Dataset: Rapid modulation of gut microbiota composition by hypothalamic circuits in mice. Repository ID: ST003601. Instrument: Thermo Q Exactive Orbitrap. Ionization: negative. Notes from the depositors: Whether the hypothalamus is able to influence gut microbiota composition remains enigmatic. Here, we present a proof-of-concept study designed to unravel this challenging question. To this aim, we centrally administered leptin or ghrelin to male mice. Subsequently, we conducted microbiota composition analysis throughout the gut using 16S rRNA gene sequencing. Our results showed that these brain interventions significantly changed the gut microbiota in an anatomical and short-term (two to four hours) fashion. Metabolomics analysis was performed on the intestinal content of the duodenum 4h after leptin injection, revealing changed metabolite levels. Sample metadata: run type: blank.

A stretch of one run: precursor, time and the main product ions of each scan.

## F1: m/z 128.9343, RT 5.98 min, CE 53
BEGIN PEAKS
84.9439;1000
91.9911;446
END PEAKS

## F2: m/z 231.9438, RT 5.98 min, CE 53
BEGIN PEAKS
61.9884;1000
99.9267;248
91.9905;44
55.9634;33
END PEAKS

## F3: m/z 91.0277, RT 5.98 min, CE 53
BEGIN PEAKS
60.2629;1000
59.6692;919
51.8182;885
75.7628;880
END PEAKS

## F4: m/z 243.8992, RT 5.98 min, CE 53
BEGIN PEAKS
61.9884;1000
233.8620;145
181.4601;118
116.5095;100
112.6294;98
207.3254;95
69.9092;95
85.5051;92
71.7783;88
END PEAKS

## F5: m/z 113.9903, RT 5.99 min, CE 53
BEGIN PEAKS
68.9959;1000
69.9994;885
71.5020;622
78.4172;470
60.1005;457
74.5063;453
75.9337;401
58.4389;355
59.6790;354
51.8845;344
END PEAKS

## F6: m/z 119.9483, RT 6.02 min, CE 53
BEGIN PEAKS
61.9883;1000
END PEAKS

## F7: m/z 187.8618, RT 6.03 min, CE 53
BEGIN PEAKS
61.9883;1000
141.8696;583
159.8798;362
91.9920;65
187.8630;57
END PEAKS

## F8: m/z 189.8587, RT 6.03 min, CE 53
BEGIN PEAKS
61.9884;1000
143.8665;614
161.8773;369
72.9931;45
END PEAKS

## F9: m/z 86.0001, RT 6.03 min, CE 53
BEGIN PEAKS
86.0003;1000
50.9712;65
56.9872;52
END PEAKS

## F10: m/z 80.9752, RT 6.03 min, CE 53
BEGIN PEAKS
72.2126;1000
66.7041;986
74.7176;948
74.1833;947
53.3692;856
END PEAKS

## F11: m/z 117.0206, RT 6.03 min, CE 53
BEGIN PEAKS
99.9269;1000
73.0298;844
117.0211;402
84.0927;126
69.0301;109
END PEAKS

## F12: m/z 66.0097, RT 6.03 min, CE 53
BEGIN PEAKS
66.0098;1000
56.6189;17
END PEAKS

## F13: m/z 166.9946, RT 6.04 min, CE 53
BEGIN PEAKS
68.9958;1000
91.9891;378
137.5989;235
98.9675;230
55.5696;213
74.7809;198
52.3972;197
END PEAKS

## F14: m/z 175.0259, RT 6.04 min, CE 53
BEGIN PEAKS
144.9611;1000
91.9884;998
61.9885;855
130.0615;801
END PEAKS

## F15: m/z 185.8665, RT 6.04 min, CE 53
BEGIN PEAKS
91.9912;1000
141.9552;680
141.9222;676
61.9882;653
83.0107;618
166.1520;614
86.0122;567
100.8906;521
END PEAKS

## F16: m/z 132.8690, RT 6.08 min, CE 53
BEGIN PEAKS
132.8691;1000
68.9959;786
115.0055;407
71.0143;310
112.9874;119
END PEAKS

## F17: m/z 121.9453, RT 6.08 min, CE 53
BEGIN PEAKS
61.9884;1000
117.0686;36
118.7995;32
66.1945;31
55.3040;30
59.0235;28
62.3820;28
END PEAKS

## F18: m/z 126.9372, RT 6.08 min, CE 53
BEGIN PEAKS
82.9466;1000
91.9903;236
56.9448;103
84.0032;100
105.0884;98
END PEAKS

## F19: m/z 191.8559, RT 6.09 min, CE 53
BEGIN PEAKS
61.9884;1000
91.9904;268
164.8195;144
95.9911;140
END PEAKS

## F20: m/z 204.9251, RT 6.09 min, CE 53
BEGIN PEAKS
61.9884;1000
91.9904;104
100.5710;95
57.1512;95
119.9492;88
67.1274;83
154.5902;83
53.6277;75
62.5214;74
END PEAKS

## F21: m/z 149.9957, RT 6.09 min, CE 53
BEGIN PEAKS
91.9921;1000
102.2732;381
78.3673;327
122.7279;317
82.7303;294
71.0527;284
51.3813;240
END PEAKS

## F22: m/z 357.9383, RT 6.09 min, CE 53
BEGIN PEAKS
61.9885;1000
91.9900;230
327.1749;165
184.1316;153
END PEAKS

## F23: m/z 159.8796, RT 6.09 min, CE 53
BEGIN PEAKS
61.9884;1000
159.8796;514
141.8696;455
68.9720;364
80.0198;333
END PEAKS

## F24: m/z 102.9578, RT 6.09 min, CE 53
BEGIN PEAKS
61.9884;1000
59.0139;576
88.6169;358
50.6369;307
END PEAKS

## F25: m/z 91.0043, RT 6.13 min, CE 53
BEGIN PEAKS
65.6304;1000
51.5519;999
59.8309;974
66.8724;972
58.6099;959
54.9502;927
64.7749;925
52.7154;866
END PEAKS

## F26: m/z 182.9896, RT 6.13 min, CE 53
BEGIN PEAKS
68.9959;1000
112.9871;265
END PEAKS

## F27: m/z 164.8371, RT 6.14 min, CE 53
BEGIN PEAKS
164.8373;1000
61.9883;966
91.9912;587
END PEAKS

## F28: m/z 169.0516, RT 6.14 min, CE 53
BEGIN PEAKS
83.0146;1000
96.0447;834
73.0177;756
53.0189;718
END PEAKS

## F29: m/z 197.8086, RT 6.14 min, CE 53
BEGIN PEAKS
162.8405;1000
61.9885;840
160.8443;468
60.0387;254
137.8380;224
89.0762;195
END PEAKS

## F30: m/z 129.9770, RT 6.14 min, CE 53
BEGIN PEAKS
61.9884;1000
77.7882;100
115.2764;100
90.6307;94
62.3693;89
55.7274;85
END PEAKS

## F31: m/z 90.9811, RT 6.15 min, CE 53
BEGIN PEAKS
57.4988;1000
58.3569;930
END PEAKS

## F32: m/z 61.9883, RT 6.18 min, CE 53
BEGIN PEAKS
61.9883;1000
END PEAKS

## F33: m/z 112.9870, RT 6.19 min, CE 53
BEGIN PEAKS
68.9958;1000
112.9872;26
END PEAKS

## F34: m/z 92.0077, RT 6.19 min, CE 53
BEGIN PEAKS
59.4345;1000
57.0171;907
END PEAKS

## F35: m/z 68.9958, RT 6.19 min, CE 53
BEGIN PEAKS
57.6511;1000
63.5853;820
56.0118;703
56.0970;696
END PEAKS

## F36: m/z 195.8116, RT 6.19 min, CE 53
BEGIN PEAKS
160.8432;1000
61.9883;373
98.9426;251
135.0744;228
94.1142;221
56.9936;213
END PEAKS

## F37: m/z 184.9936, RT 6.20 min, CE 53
BEGIN PEAKS
68.9959;1000
157.3337;249
123.4603;233
125.7831;211
104.7736;206
157.9834;206
160.5208;203
114.9912;202
168.5295;196
86.6860;193
56.3588;175
67.4009;174
58.5817;145
END PEAKS

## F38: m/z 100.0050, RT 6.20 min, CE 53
BEGIN PEAKS
72.9933;1000
91.9915;825
61.9882;417
52.4788;355
END PEAKS

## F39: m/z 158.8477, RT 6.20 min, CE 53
BEGIN PEAKS
158.8476;1000
122.2687;644
85.7055;533
139.0514;513
60.3083;506
133.0758;505
53.6687;426
END PEAKS

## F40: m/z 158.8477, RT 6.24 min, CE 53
BEGIN PEAKS
128.6526;1000
121.0519;939
73.3365;883
102.7748;857
103.2576;852
69.4811;819
106.8591;816
71.4030;807
68.1308;779
52.1158;755
63.2715;688
END PEAKS
